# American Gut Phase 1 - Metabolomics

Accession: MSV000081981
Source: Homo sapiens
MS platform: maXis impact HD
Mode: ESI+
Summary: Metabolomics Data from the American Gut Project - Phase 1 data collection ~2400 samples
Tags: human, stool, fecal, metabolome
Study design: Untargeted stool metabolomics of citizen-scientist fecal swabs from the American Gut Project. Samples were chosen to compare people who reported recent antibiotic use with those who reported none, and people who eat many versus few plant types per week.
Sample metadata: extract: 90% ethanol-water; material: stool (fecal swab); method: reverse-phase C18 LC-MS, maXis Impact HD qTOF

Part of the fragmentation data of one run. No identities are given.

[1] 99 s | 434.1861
ms2 <- data.frame(mz_array = c(110.0702, 123.0777, 124.0841, 169.0961, 201.0675, 236.1020, 254.1108, 323.1553, 432.2187, 434.1891),
  intensity_array = c(7, 8, 7, 5, 6, 7, 7, 7, 14, 100))

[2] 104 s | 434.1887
ms2 <- data.frame(mz_array = c(110.0691, 123.0773, 124.0874, 127.0839, 169.0977, 282.1146, 396.1940, 431.2144, 432.2173, 434.1878),
  intensity_array = c(4, 5, 7, 6, 8, 4, 11, 6, 9, 100))

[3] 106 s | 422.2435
ms2 <- data.frame(mz_array = c(211.1082, 212.1088, 230.1353, 338.2077, 339.1570, 369.1618, 386.1861, 387.1795, 405.1885, 422.2466),
  intensity_array = c(100, 7, 10, 8, 29, 19, 8, 32, 22, 26))

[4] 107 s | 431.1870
ms2 <- data.frame(mz_array = c(110.0716, 218.0909, 236.1010, 254.1162, 264.0991, 269.1604, 347.1732, 395.1943, 396.1956, 413.2078),
  intensity_array = c(14, 23, 25, 17, 14, 15, 18, 100, 16, 45))

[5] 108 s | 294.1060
ms2 <- data.frame(mz_array = c(84.0338, 84.0778, 181.0661, 192.1007, 195.0712, 201.1282, 202.9794, 207.0304, 209.0307, 294.1048),
  intensity_array = c(9, 9, 31, 8, 8, 10, 8, 9, 9, 100))

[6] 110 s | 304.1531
ms2 <- data.frame(mz_array = c(86.0953, 183.1142, 201.1222, 202.1264, 229.0817, 229.1178, 230.1163, 245.1561, 287.1234, 302.1750),
  intensity_array = c(37, 13, 100, 20, 7, 56, 9, 9, 7, 9))

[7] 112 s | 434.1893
ms2 <- data.frame(mz_array = c(123.0796, 127.0857, 169.0959, 201.0682, 257.1965, 323.1542, 392.1712, 396.1947, 432.2131, 434.1879),
  intensity_array = c(5, 7, 11, 5, 4, 5, 4, 7, 5, 100))

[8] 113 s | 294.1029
ms2 <- data.frame(mz_array = c(83.0201, 84.9584, 126.0947, 145.0449, 154.0417, 161.1009, 181.0593, 211.0810, 251.0957, 277.0905),
  intensity_array = c(37, 51, 29, 24, 34, 23, 100, 21, 34, 23))

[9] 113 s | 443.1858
ms2 <- data.frame(mz_array = c(120.0810, 233.0910, 251.0977, 264.1136, 281.1090, 359.1230, 371.1308, 407.1423, 408.1625, 425.1573),
  intensity_array = c(13, 100, 31, 8, 7, 24, 9, 32, 7, 18))

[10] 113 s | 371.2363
ms2 <- data.frame(mz_array = c(87.0471, 118.0864, 192.0710, 195.1140, 221.0574, 237.1190, 254.1620, 329.0369, 344.0359, 371.2402),
  intensity_array = c(8, 27, 7, 21, 8, 8, 100, 7, 8, 18))

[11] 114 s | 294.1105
ms2 <- data.frame(mz_array = c(84.9583, 102.9761, 123.0422, 130.0739, 177.9493, 181.0596, 277.2207, 285.0974, 292.1716, 294.1078),
  intensity_array = c(11, 9, 6, 10, 9, 17, 7, 8, 6, 100))

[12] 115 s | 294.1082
ms2 <- data.frame(mz_array = c(85.0269, 107.0429, 130.0486, 181.0558, 211.1063, 247.1006, 257.1314, 285.0773, 292.0781, 294.1060),
  intensity_array = c(5, 5, 5, 21, 7, 5, 7, 5, 6, 100))

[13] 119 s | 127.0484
ms2 <- data.frame(mz_array = c(84.9590, 127.0489),
  intensity_array = c(28, 100))

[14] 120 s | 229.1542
ms2 <- data.frame(mz_array = c(85.0337, 86.0947, 101.1079, 101.9388, 116.0738, 152.0922, 182.1013, 206.0661, 220.1179, 229.1568),
  intensity_array = c(6, 8, 5, 6, 5, 6, 6, 5, 6, 100))

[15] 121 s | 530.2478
ms2 <- data.frame(mz_array = c(132.0614, 187.1117, 201.0900, 201.1204, 247.1287, 254.1600, 304.1547, 306.1052, 390.3898, 421.0276),
  intensity_array = c(11, 14, 9, 19, 100, 27, 15, 25, 12, 10))

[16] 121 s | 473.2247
ms2 <- data.frame(mz_array = c(201.1249, 202.1173, 213.0836, 247.1276, 248.0971, 248.1350, 249.0791, 287.1362, 331.0470, 471.2434),
  intensity_array = c(50, 13, 14, 100, 16, 20, 26, 18, 14, 16))

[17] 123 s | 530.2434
ms2 <- data.frame(mz_array = c(116.0676, 132.0943, 197.1317, 201.1243, 229.0916, 247.1266, 248.1328, 292.0956, 303.0880, 528.2223),
  intensity_array = c(5, 6, 5, 23, 5, 100, 14, 5, 7, 8))

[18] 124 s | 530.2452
ms2 <- data.frame(mz_array = c(189.0820, 201.1250, 247.1285, 248.1362, 284.1208, 286.1340, 303.0844, 304.1494, 306.1053, 416.1740),
  intensity_array = c(7, 26, 100, 13, 13, 8, 11, 11, 8, 7))

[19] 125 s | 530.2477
ms2 <- data.frame(mz_array = c(132.1021, 201.1239, 225.0942, 247.1290, 248.1313, 284.1237, 305.0993, 306.0985, 308.1234, 483.0729),
  intensity_array = c(7, 25, 5, 100, 15, 14, 5, 17, 6, 4))

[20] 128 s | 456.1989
ms2 <- data.frame(mz_array = c(227.1020, 229.1177, 247.1246, 372.1537, 402.1674, 420.1802, 421.1797, 438.1909, 454.1949, 456.1942),
  intensity_array = c(79, 28, 26, 76, 61, 100, 38, 34, 37, 98))

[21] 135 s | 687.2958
ms2 <- data.frame(mz_array = c(143.0814, 171.0765, 189.0874, 228.0972, 246.1076, 303.1312, 341.1479, 416.1794, 417.1821, 687.2955),
  intensity_array = c(14, 32, 33, 22, 7, 9, 6, 79, 22, 100))

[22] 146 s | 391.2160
ms2 <- data.frame(mz_array = c(164.1072, 212.1279, 230.1385, 307.1652, 309.1811, 355.1862, 356.1883, 357.2018, 373.1981, 375.2122),
  intensity_array = c(13, 16, 100, 23, 33, 64, 12, 34, 39, 17))

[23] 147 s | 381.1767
ms2 <- data.frame(mz_array = c(116.0698, 169.0614, 183.0759, 213.1221, 214.1269, 266.1137, 267.1170, 335.1791, 379.2074, 381.1785),
  intensity_array = c(15, 8, 6, 100, 11, 69, 12, 9, 8, 65))

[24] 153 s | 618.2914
ms2 <- data.frame(mz_array = c(243.9402, 245.9372, 297.1534, 331.9550, 393.9710, 413.9785, 477.9863, 505.2089, 540.0094, 618.2911),
  intensity_array = c(9, 11, 9, 11, 9, 8, 8, 13, 19, 100))

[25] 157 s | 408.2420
ms2 <- data.frame(mz_array = c(164.1062, 212.1277, 230.1383, 245.1854, 323.1965, 324.1995, 371.2175, 372.2204, 389.2285, 390.2316),
  intensity_array = c(17, 17, 55, 19, 73, 15, 100, 20, 71, 15))

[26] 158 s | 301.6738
ms2 <- data.frame(mz_array = c(85.0392, 90.0536, 113.1062, 141.1016, 142.1042, 169.0962, 211.1074, 212.1105, 282.1461, 300.1556),
  intensity_array = c(3, 5, 5, 51, 4, 11, 100, 14, 5, 24))

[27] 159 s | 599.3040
ms2 <- data.frame(mz_array = c(141.1014, 169.0957, 211.1076, 212.1099, 282.1493, 300.1549, 301.1583),
  intensity_array = c(16, 8, 63, 7, 4, 100, 14))

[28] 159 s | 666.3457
ms2 <- data.frame(mz_array = c(171.0765, 183.1499, 229.1190, 268.1307, 353.2187, 365.1493, 381.2094, 410.2359, 438.2380, 666.3455),
  intensity_array = c(9, 5, 12, 4, 10, 4, 6, 4, 9, 100))

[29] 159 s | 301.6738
ms2 <- data.frame(mz_array = c(90.0541, 113.1073, 116.0697, 141.1016, 142.1045, 169.0965, 211.1075, 212.1103, 282.1452, 300.1550),
  intensity_array = c(4, 3, 4, 46, 4, 14, 100, 11, 4, 27))

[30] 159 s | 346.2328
ms2 <- data.frame(mz_array = c(89.0589, 133.0851, 134.0894, 177.1118, 221.1375, 239.1505, 327.2009, 328.2043, 329.2069, 344.2264),
  intensity_array = c(45, 50, 5, 20, 5, 3, 100, 33, 5, 6))
